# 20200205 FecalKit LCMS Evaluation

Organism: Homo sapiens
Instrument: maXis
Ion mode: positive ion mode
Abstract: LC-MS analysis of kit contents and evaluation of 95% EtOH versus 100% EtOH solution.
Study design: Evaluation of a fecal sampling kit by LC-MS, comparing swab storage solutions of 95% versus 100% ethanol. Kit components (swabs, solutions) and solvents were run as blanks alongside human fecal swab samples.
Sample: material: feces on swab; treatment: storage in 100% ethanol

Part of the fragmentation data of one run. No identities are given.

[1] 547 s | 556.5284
240.255 = 4; 252.252 = 14; 253.255 = 4; 264.254 = 4; 268.250 = 4; 270.266 = 28; 271.270 = 6; 520.508 = 10; 521.508 = 3; 536.502 = 7; 538.518 = 53; 539.520 = 25; 540.523 = 5; 554.513 = 3; 556.528 = 100

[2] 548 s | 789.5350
187.019 = 2; 337.144 = 2; 468.327 = 2; 507.291 = 2; 626.566 = 2; 687.497 = 4; 688.503 = 4; 729.514 = 9; 730.514 = 3; 785.523 = 2; 785.596 = 2; 786.483 = 4; 786.598 = 4; 787.400 = 2; 787.560 = 3; 787.601 = 4; 787.646 = 4; 789.533 = 100

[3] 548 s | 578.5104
109.072 = 3; 123.978 = 3; 135.096 = 4; 137.109 = 4; 147.095 = 4; 191.124 = 4; 197.064 = 6; 304.238 = 4; 338.224 = 3; 375.221 = 3; 479.227 = 3; 561.485 = 4; 575.432 = 7; 575.489 = 3; 576.283 = 4; 576.472 = 4; 576.539 = 3; 578.510 = 100

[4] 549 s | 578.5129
135.094 = 2; 181.063 = 2; 241.096 = 2; 290.168 = 2; 334.231 = 3; 352.245 = 4; 432.365 = 2; 501.449 = 3; 541.425 = 5; 544.483 = 3; 545.494 = 2; 563.517 = 2; 575.304 = 2; 575.465 = 4; 575.547 = 3; 576.456 = 3; 576.512 = 3; 578.512 = 100

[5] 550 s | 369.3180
109.074 = 4; 185.086 = 4; 186.093 = 6; 187.103 = 49; 188.107 = 7; 199.106 = 5; 200.116 = 3; 213.121 = 5; 228.146 = 3; 237.095 = 3; 238.096 = 4; 354.290 = 4; 355.304 = 3; 367.155 = 6; 367.194 = 6; 367.310 = 4; 367.365 = 3; 369.319 = 100

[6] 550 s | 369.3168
123.014 = 5; 181.067 = 2; 183.042 = 4; 186.097 = 3; 187.104 = 36; 188.106 = 10; 197.103 = 3; 199.103 = 7; 200.111 = 3; 237.096 = 3; 255.101 = 3; 313.181 = 2; 324.313 = 3; 325.169 = 3; 367.159 = 9; 367.307 = 3; 367.365 = 6; 369.319 = 100

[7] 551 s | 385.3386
97.035 = 19; 105.043 = 1; 107.054 = 1; 109.037 = 21; 123.056 = 2; 137.109 = 2; 145.079 = 2; 147.094 = 2; 159.098 = 2; 161.110 = 1; 163.088 = 1; 169.073 = 1; 181.065 = 2; 255.105 = 2; 255.197 = 2; 383.178 = 2; 383.276 = 2; 385.339 = 100

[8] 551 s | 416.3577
107.057 = 4; 122.048 = 4; 138.043 = 5; 150.046 = 7; 151.053 = 85; 152.058 = 8; 153.063 = 4; 177.071 = 6; 191.087 = 15; 205.104 = 12; 414.285 = 7; 416.358 = 100

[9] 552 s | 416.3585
123.053 = 7; 150.044 = 21; 151.052 = 84; 152.056 = 15; 177.071 = 9; 191.088 = 17; 205.105 = 6; 414.289 = 4; 414.363 = 5; 416.358 = 100

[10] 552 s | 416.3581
123.054 = 4; 150.045 = 12; 151.052 = 98; 152.058 = 16; 164.061 = 6; 177.070 = 5; 191.088 = 21; 416.359 = 100

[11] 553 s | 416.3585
122.046 = 4; 123.054 = 4; 135.056 = 5; 150.044 = 13; 151.052 = 83; 152.058 = 16; 177.070 = 4; 191.088 = 21; 414.301 = 3; 416.358 = 100

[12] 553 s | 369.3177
123.014 = 2; 150.115 = 1; 171.070 = 3; 172.079 = 5; 173.086 = 3; 179.085 = 1; 185.087 = 3; 186.095 = 9; 187.104 = 26; 188.107 = 4; 199.104 = 5; 200.114 = 1; 213.119 = 2; 237.096 = 2; 354.299 = 4; 355.295 = 2; 367.172 = 3; 369.318 = 100

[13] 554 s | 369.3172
172.078 = 5; 173.085 = 3; 174.094 = 3; 186.095 = 6; 187.104 = 37; 188.105 = 4; 199.104 = 4; 213.120 = 5; 354.290 = 4; 367.129 = 2; 369.318 = 100

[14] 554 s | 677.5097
107.021 = 2; 159.093 = 2; 300.878 = 2; 377.260 = 2; 382.347 = 3; 397.263 = 4; 417.269 = 3; 435.284 = 3; 436.287 = 4; 590.480 = 5; 591.493 = 2; 635.451 = 2; 674.442 = 2; 674.491 = 2; 674.566 = 3; 675.049 = 2; 675.498 = 43; 677.509 = 100

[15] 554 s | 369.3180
172.078 = 2; 173.086 = 2; 186.095 = 5; 187.103 = 31; 188.105 = 3; 199.104 = 3; 200.110 = 2; 213.120 = 3; 354.294 = 3; 367.168 = 1; 369.318 = 100

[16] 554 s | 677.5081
153.032 = 2; 319.100 = 2; 340.261 = 2; 382.340 = 2; 395.266 = 2; 397.262 = 3; 398.241 = 2; 435.281 = 3; 436.279 = 2; 564.007 = 2; 590.471 = 5; 591.491 = 2; 592.481 = 2; 674.512 = 2; 674.554 = 3; 675.443 = 2; 675.500 = 20; 677.509 = 100

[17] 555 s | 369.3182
172.080 = 2; 185.087 = 1; 186.095 = 4; 187.103 = 30; 188.108 = 5; 199.105 = 4; 200.111 = 3; 213.122 = 2; 354.296 = 3; 367.162 = 2; 369.319 = 100

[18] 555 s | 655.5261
106.022 = 39; 145.037 = 53; 251.223 = 53; 280.254 = 47; 281.236 = 22; 308.247 = 100; 309.253 = 26; 326.261 = 37; 355.253 = 69; 356.257 = 25; 357.272 = 34; 359.287 = 40; 395.284 = 23; 413.296 = 39; 637.516 = 52; 638.520 = 23; 653.512 = 33; 655.520 = 45

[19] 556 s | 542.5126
240.252 = 5; 252.255 = 22; 270.265 = 29; 271.270 = 5; 272.245 = 8; 506.491 = 7; 524.502 = 96; 525.506 = 37; 526.510 = 7; 542.513 = 100

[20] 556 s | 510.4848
95.056 = 5; 97.073 = 5; 475.446 = 10; 492.474 = 100; 493.477 = 32; 494.486 = 17; 510.491 = 8

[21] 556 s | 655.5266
145.037 = 40; 233.212 = 25; 251.223 = 25; 280.251 = 24; 308.246 = 100; 309.250 = 24; 326.258 = 35; 330.250 = 24; 355.251 = 22; 357.269 = 29; 358.229 = 14; 395.281 = 27; 413.290 = 30; 414.294 = 16; 637.514 = 65; 638.519 = 28; 653.516 = 25; 655.527 = 47

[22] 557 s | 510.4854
475.449 = 9; 492.473 = 100; 493.476 = 32; 494.485 = 17; 495.487 = 4; 510.486 = 7

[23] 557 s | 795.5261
135.093 = 3; 195.078 = 4; 195.131 = 4; 220.052 = 3; 301.243 = 7; 347.175 = 8; 357.268 = 3; 402.260 = 4; 418.272 = 3; 435.265 = 3; 544.760 = 3; 628.487 = 3; 735.491 = 6; 736.522 = 3; 791.545 = 5; 792.540 = 6; 793.579 = 8; 795.526 = 100

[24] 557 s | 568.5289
121.078 = 4; 227.102 = 4; 252.255 = 37; 264.253 = 100; 265.257 = 28; 282.265 = 9; 283.280 = 4; 520.509 = 7; 532.508 = 23; 533.510 = 10; 550.518 = 71; 551.525 = 26; 552.527 = 8; 565.504 = 19; 566.493 = 4; 568.530 = 5

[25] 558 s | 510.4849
270.264 = 6; 475.442 = 6; 492.474 = 100; 493.478 = 30; 494.485 = 22; 495.493 = 6; 510.481 = 6

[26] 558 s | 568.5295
147.096 = 4; 195.098 = 4; 252.255 = 20; 264.255 = 100; 265.257 = 24; 282.266 = 12; 532.500 = 8; 550.517 = 63; 551.518 = 14; 552.527 = 6; 565.291 = 5; 565.499 = 5

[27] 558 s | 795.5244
81.039 = 4; 115.048 = 3; 293.221 = 3; 301.240 = 3; 347.174 = 10; 348.177 = 4; 401.258 = 4; 435.248 = 5; 436.247 = 3; 477.252 = 3; 735.500 = 8; 783.506 = 3; 791.532 = 5; 791.648 = 3; 792.532 = 8; 792.577 = 8; 793.607 = 8; 795.521 = 100

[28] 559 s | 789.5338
179.091 = 3; 255.108 = 2; 332.242 = 2; 383.169 = 2; 414.299 = 3; 455.270 = 2; 634.440 = 2; 687.498 = 9; 688.497 = 4; 711.501 = 2; 729.506 = 4; 730.502 = 3; 735.488 = 2; 785.564 = 4; 786.615 = 2; 787.476 = 4; 787.602 = 5; 789.535 = 100

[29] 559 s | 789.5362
117.061 = 2; 181.063 = 2; 251.085 = 1; 301.249 = 2; 486.259 = 2; 687.505 = 7; 688.506 = 5; 729.494 = 2; 730.511 = 2; 785.580 = 2; 786.340 = 2; 786.581 = 3; 786.662 = 1; 787.469 = 2; 787.537 = 5; 787.585 = 3; 787.635 = 3; 789.538 = 100

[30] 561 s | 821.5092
182.032 = 3; 195.037 = 3; 233.101 = 3; 265.132 = 3; 279.147 = 3; 357.273 = 4; 377.259 = 13; 378.264 = 5; 401.259 = 6; 719.475 = 3; 743.475 = 3; 760.309 = 3; 761.484 = 3; 817.545 = 5; 818.632 = 3; 819.549 = 5; 819.634 = 7; 821.509 = 100

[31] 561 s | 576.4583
121.074 = 2; 123.013 = 1; 178.080 = 2; 209.060 = 1; 275.150 = 2; 334.224 = 3; 347.244 = 1; 409.253 = 2; 429.272 = 1; 517.434 = 2; 559.471 = 1; 573.259 = 2; 573.466 = 4; 573.539 = 2; 574.258 = 3; 574.292 = 2; 574.500 = 2; 576.458 = 100

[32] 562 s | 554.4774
76.007 = 15; 219.192 = 8; 237.205 = 19; 252.254 = 20; 264.255 = 66; 265.258 = 14; 282.268 = 13; 312.242 = 100; 313.245 = 20; 330.255 = 42; 331.260 = 11; 518.490 = 17; 536.503 = 44; 537.505 = 16; 538.514 = 23; 551.633 = 37; 552.634 = 9; 554.475 = 11

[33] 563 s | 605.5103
107.057 = 3; 135.091 = 3; 145.075 = 3; 151.126 = 3; 165.067 = 3; 205.100 = 4; 302.218 = 3; 321.235 = 5; 323.246 = 20; 324.249 = 5; 328.230 = 7; 330.243 = 5; 585.506 = 3; 587.493 = 7; 602.482 = 5; 602.591 = 3; 603.490 = 23; 605.510 = 100

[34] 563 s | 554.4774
76.007 = 14; 121.074 = 7; 237.206 = 23; 252.254 = 12; 264.255 = 41; 265.256 = 11; 270.266 = 9; 282.268 = 8; 312.242 = 100; 313.246 = 13; 330.253 = 36; 331.261 = 8; 518.487 = 10; 536.503 = 21; 537.507 = 7; 538.516 = 23; 551.632 = 18; 554.473 = 10

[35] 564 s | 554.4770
76.007 = 16; 121.075 = 8; 237.207 = 35; 252.254 = 16; 264.253 = 28; 265.261 = 7; 270.266 = 17; 312.243 = 100; 313.244 = 18; 330.255 = 43; 331.256 = 12; 518.490 = 7; 520.505 = 9; 536.499 = 17; 537.502 = 11; 538.517 = 29; 551.627 = 11; 554.480 = 13

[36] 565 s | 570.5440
123.091 = 4; 238.238 = 4; 256.250 = 3; 266.270 = 9; 268.253 = 3; 284.282 = 21; 285.284 = 5; 302.294 = 4; 510.484 = 17; 511.487 = 4; 534.523 = 9; 550.518 = 5; 551.508 = 4; 552.534 = 45; 553.537 = 15; 554.538 = 4; 568.536 = 3; 570.544 = 100

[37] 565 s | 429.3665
85.070 = 4; 135.055 = 4; 135.091 = 4; 137.072 = 7; 149.074 = 7; 149.106 = 4; 163.090 = 8; 164.062 = 13; 165.070 = 82; 166.074 = 8; 177.069 = 10; 205.106 = 10; 219.126 = 4; 369.341 = 8; 370.343 = 4; 427.191 = 5; 429.367 = 100

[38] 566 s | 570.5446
238.238 = 3; 254.271 = 4; 256.250 = 4; 266.270 = 12; 267.272 = 3; 268.249 = 4; 284.283 = 21; 285.284 = 5; 302.296 = 6; 326.296 = 3; 510.484 = 14; 511.488 = 5; 534.525 = 9; 535.527 = 3; 552.533 = 46; 553.540 = 20; 554.536 = 3; 570.544 = 100

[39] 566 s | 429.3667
109.073 = 4; 137.072 = 5; 149.073 = 6; 163.089 = 7; 164.061 = 11; 165.070 = 95; 166.074 = 7; 175.091 = 5; 177.071 = 7; 187.092 = 5; 191.088 = 5; 205.104 = 12; 219.118 = 4; 369.342 = 5; 429.367 = 100

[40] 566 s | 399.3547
97.034 = 10; 109.038 = 16; 121.075 = 2; 123.053 = 5; 135.088 = 2; 161.111 = 2; 173.114 = 3; 183.040 = 2; 191.122 = 2; 199.130 = 2; 201.147 = 2; 207.084 = 2; 215.163 = 3; 237.094 = 4; 381.346 = 5; 397.175 = 2; 397.323 = 3; 399.355 = 100

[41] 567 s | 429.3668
137.071 = 4; 149.072 = 6; 163.090 = 8; 164.062 = 18; 165.069 = 90; 166.072 = 11; 177.071 = 8; 191.088 = 5; 205.105 = 8; 219.120 = 5; 427.229 = 4; 429.368 = 100

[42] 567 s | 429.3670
121.038 = 5; 137.070 = 4; 149.072 = 6; 163.091 = 11; 164.061 = 13; 165.069 = 100; 166.073 = 9; 177.069 = 8; 187.093 = 4; 191.087 = 6; 205.105 = 12; 219.122 = 5; 429.366 = 91

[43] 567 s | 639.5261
119.058 = 3; 145.038 = 3; 147.092 = 3; 161.111 = 4; 199.128 = 3; 294.229 = 4; 353.255 = 3; 355.256 = 10; 357.270 = 41; 358.275 = 7; 359.331 = 3; 501.491 = 3; 623.508 = 3; 636.529 = 10; 637.419 = 2; 637.487 = 8; 637.527 = 8; 639.518 = 100

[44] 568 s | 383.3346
171.069 = 4; 172.078 = 5; 174.093 = 6; 179.086 = 2; 185.090 = 2; 186.096 = 11; 187.103 = 46; 188.108 = 10; 197.089 = 5; 199.102 = 6; 200.108 = 6; 209.062 = 2; 211.105 = 11; 213.117 = 3; 368.305 = 3; 381.181 = 7; 381.318 = 55; 383.334 = 100

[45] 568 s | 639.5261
83.055 = 2; 133.075 = 2; 135.093 = 3; 145.037 = 2; 161.112 = 2; 247.153 = 3; 339.261 = 2; 354.259 = 2; 355.253 = 3; 357.269 = 26; 358.273 = 11; 501.497 = 3; 519.512 = 2; 636.531 = 7; 637.362 = 2; 637.487 = 4; 637.528 = 9; 639.517 = 100

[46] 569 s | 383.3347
173.091 = 2; 186.095 = 7; 187.103 = 33; 188.109 = 3; 197.088 = 2; 200.113 = 2; 201.117 = 1; 211.106 = 2; 213.122 = 3; 338.329 = 2; 368.311 = 4; 381.182 = 4; 381.225 = 2; 381.319 = 16; 383.335 = 100

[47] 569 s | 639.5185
83.057 = 2; 109.075 = 2; 115.010 = 1; 121.074 = 2; 137.076 = 1; 247.149 = 2; 339.259 = 2; 353.257 = 3; 357.269 = 15; 358.271 = 5; 359.283 = 1; 501.496 = 1; 623.502 = 1; 636.456 = 1; 636.530 = 6; 637.497 = 3; 637.550 = 3; 639.519 = 100

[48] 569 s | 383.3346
185.086 = 1; 186.095 = 7; 187.103 = 30; 188.107 = 4; 200.112 = 3; 213.123 = 1; 368.306 = 2; 381.179 = 1; 381.317 = 7; 383.335 = 100

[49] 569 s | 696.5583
158.060 = 4; 175.127 = 6; 201.148 = 6; 215.163 = 4; 252.143 = 4; 321.246 = 9; 339.260 = 12; 340.258 = 4; 414.294 = 100; 415.299 = 31; 416.304 = 11; 696.560 = 10

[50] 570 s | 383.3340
172.077 = 2; 173.085 = 1; 185.086 = 1; 186.096 = 4; 187.103 = 30; 188.107 = 3; 199.104 = 2; 200.111 = 2; 213.121 = 3; 368.309 = 3; 381.179 = 2; 381.324 = 2; 383.334 = 100

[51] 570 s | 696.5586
147.093 = 5; 149.110 = 4; 158.058 = 5; 161.109 = 7; 175.128 = 6; 201.146 = 8; 215.162 = 4; 238.125 = 6; 321.244 = 4; 339.260 = 17; 414.294 = 100; 415.295 = 31; 416.304 = 6; 694.555 = 7; 696.559 = 11

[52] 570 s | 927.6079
145.031 = 1; 173.072 = 1; 173.098 = 1; 235.114 = 1; 329.153 = 1; 485.350 = 2; 569.457 = 1; 571.527 = 1; 639.514 = 1; 765.552 = 27; 766.547 = 12; 767.564 = 2; 768.561 = 1; 856.658 = 1; 923.707 = 1; 927.609 = 100

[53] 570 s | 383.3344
172.077 = 1; 174.093 = 1; 186.096 = 5; 187.103 = 29; 188.106 = 3; 199.105 = 3; 200.111 = 3; 213.120 = 2; 368.309 = 2; 369.313 = 1; 381.180 = 2; 383.335 = 100

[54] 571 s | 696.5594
133.078 = 4; 159.094 = 9; 161.110 = 9; 175.129 = 5; 201.144 = 8; 321.250 = 7; 339.259 = 15; 414.294 = 100; 415.297 = 21; 416.299 = 4; 694.537 = 7; 696.564 = 12

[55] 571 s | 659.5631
95.056 = 10; 121.074 = 10; 135.093 = 15; 149.109 = 15; 163.126 = 15; 177.140 = 12; 191.163 = 9; 245.211 = 10; 247.226 = 16; 265.237 = 12; 283.251 = 100; 284.256 = 15; 299.245 = 19; 341.278 = 23; 359.285 = 97; 360.289 = 20; 592.531 = 16; 657.504 = 8

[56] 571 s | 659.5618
121.074 = 7; 135.092 = 8; 149.109 = 11; 163.125 = 8; 177.145 = 7; 195.118 = 7; 223.151 = 9; 249.171 = 7; 265.239 = 13; 283.250 = 100; 284.253 = 13; 299.247 = 12; 323.260 = 9; 341.276 = 17; 359.286 = 94; 360.288 = 22; 592.526 = 15; 657.515 = 6

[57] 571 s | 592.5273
590.475 = 100; 592.526 = 99

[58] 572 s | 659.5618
121.075 = 10; 135.092 = 13; 149.109 = 12; 163.126 = 9; 177.143 = 9; 195.118 = 6; 247.228 = 7; 263.186 = 7; 265.238 = 17; 283.251 = 100; 284.254 = 20; 299.246 = 13; 300.252 = 5; 323.262 = 8; 341.275 = 18; 359.285 = 94; 360.289 = 26; 592.526 = 9

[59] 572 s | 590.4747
147.092 = 2; 209.071 = 1; 249.170 = 1; 290.279 = 1; 307.247 = 1; 319.181 = 1; 339.252 = 1; 348.241 = 5; 361.304 = 1; 366.254 = 1; 403.181 = 1; 463.227 = 1; 523.452 = 1; 569.491 = 2; 587.441 = 1; 587.505 = 11; 588.514 = 5; 590.473 = 100

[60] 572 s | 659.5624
121.074 = 5; 135.092 = 14; 149.109 = 10; 163.126 = 7; 177.143 = 5; 191.160 = 5; 195.119 = 6; 223.153 = 4; 247.227 = 6; 249.171 = 5; 265.238 = 18; 283.251 = 100; 284.254 = 20; 299.246 = 12; 341.276 = 12; 342.280 = 5; 359.286 = 88; 360.288 = 23

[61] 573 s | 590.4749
95.055 = 2; 123.984 = 1; 149.108 = 1; 157.078 = 1; 233.211 = 2; 348.248 = 3; 349.252 = 1; 352.243 = 1; 361.306 = 1; 523.439 = 1; 569.487 = 1; 587.307 = 1; 587.452 = 2; 587.504 = 11; 587.567 = 1; 588.442 = 1; 588.504 = 7; 590.474 = 100

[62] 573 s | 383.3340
172.078 = 2; 173.085 = 2; 186.095 = 6; 187.103 = 32; 188.107 = 4; 199.104 = 3; 200.111 = 2; 213.121 = 2; 368.309 = 3; 383.334 = 100

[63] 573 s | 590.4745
111.088 = 1; 123.090 = 1; 159.094 = 1; 203.160 = 1; 219.193 = 1; 348.240 = 3; 349.245 = 2; 503.254 = 1; 531.400 = 1; 533.456 = 1; 569.510 = 1; 573.523 = 1; 587.409 = 1; 587.503 = 7; 588.396 = 1; 588.434 = 1; 588.500 = 5; 590.476 = 100

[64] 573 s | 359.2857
81.039 = 19; 107.056 = 14; 109.074 = 17; 135.093 = 23; 149.110 = 10; 159.092 = 6; 161.110 = 13; 163.089 = 10; 163.125 = 10; 191.123 = 7; 195.118 = 16; 221.133 = 7; 223.148 = 6; 227.161 = 6; 263.188 = 11; 357.229 = 6; 357.270 = 47; 359.285 = 100

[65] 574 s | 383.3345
172.078 = 2; 173.085 = 1; 185.088 = 1; 186.095 = 5; 187.103 = 26; 188.107 = 3; 199.104 = 3; 200.111 = 2; 213.121 = 2; 368.311 = 3; 383.335 = 100

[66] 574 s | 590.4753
119.060 = 1; 123.983 = 1; 125.074 = 1; 135.097 = 1; 149.111 = 1; 181.072 = 1; 197.063 = 2; 207.117 = 1; 237.151 = 1; 348.240 = 5; 352.239 = 1; 569.492 = 1; 570.493 = 1; 574.457 = 1; 587.504 = 20; 588.383 = 1; 588.508 = 10; 590.475 = 100

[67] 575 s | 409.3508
173.083 = 1; 185.086 = 3; 186.095 = 4; 187.103 = 28; 188.105 = 4; 199.104 = 4; 200.111 = 3; 213.121 = 3; 407.185 = 3; 407.237 = 2; 407.276 = 2; 409.351 = 100

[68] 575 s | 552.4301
105.042 = 6; 119.059 = 8; 121.073 = 7; 131.061 = 4; 133.078 = 5; 145.077 = 12; 157.080 = 5; 171.095 = 4; 173.111 = 5; 175.128 = 5; 187.129 = 5; 195.095 = 5; 298.338 = 11; 460.367 = 21; 461.367 = 9; 550.627 = 100; 552.428 = 29

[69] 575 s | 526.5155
81.039 = 6; 95.057 = 6; 242.230 = 17; 252.255 = 8; 256.246 = 12; 257.251 = 5; 266.270 = 12; 270.263 = 15; 284.281 = 23; 285.289 = 5; 302.298 = 5; 490.500 = 8; 506.488 = 5; 508.505 = 100; 509.514 = 37; 510.506 = 5; 523.593 = 14; 526.517 = 93

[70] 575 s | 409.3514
137.034 = 2; 168.116 = 2; 171.069 = 3; 172.078 = 2; 173.084 = 3; 185.090 = 3; 186.094 = 7; 187.104 = 38; 188.107 = 5; 199.104 = 11; 200.113 = 2; 213.122 = 5; 223.079 = 2; 407.197 = 3; 409.351 = 100

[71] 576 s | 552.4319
107.058 = 11; 119.058 = 14; 121.075 = 9; 133.076 = 11; 145.078 = 16; 147.094 = 7; 157.079 = 8; 159.095 = 9; 171.094 = 11; 175.127 = 8; 177.144 = 8; 183.098 = 13; 197.113 = 9; 298.336 = 11; 460.366 = 65; 461.368 = 18; 550.626 = 100; 552.431 = 96

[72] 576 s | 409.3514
123.016 = 3; 135.094 = 2; 160.075 = 3; 172.078 = 11; 173.085 = 11; 174.087 = 2; 185.089 = 5; 186.095 = 8; 187.103 = 35; 188.104 = 3; 199.106 = 4; 213.121 = 4; 241.158 = 1; 291.153 = 1; 351.155 = 2; 407.202 = 2; 407.243 = 2; 409.350 = 100

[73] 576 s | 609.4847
109.072 = 3; 121.078 = 3; 325.206 = 5; 330.242 = 6; 339.262 = 3; 355.255 = 4; 357.270 = 6; 370.223 = 4; 588.513 = 8; 589.505 = 4; 606.450 = 3; 606.491 = 7; 606.558 = 5; 607.346 = 3; 607.417 = 4; 607.468 = 33; 607.550 = 7; 609.484 = 100

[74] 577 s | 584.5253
109.072 = 6; 252.253 = 30; 253.259 = 8; 270.266 = 24; 271.268 = 7; 272.243 = 10; 506.491 = 7; 507.489 = 5; 523.449 = 5; 524.500 = 100; 525.506 = 38; 566.515 = 46; 567.518 = 17; 569.488 = 5; 581.452 = 7; 582.456 = 8; 582.545 = 5; 584.525 = 27
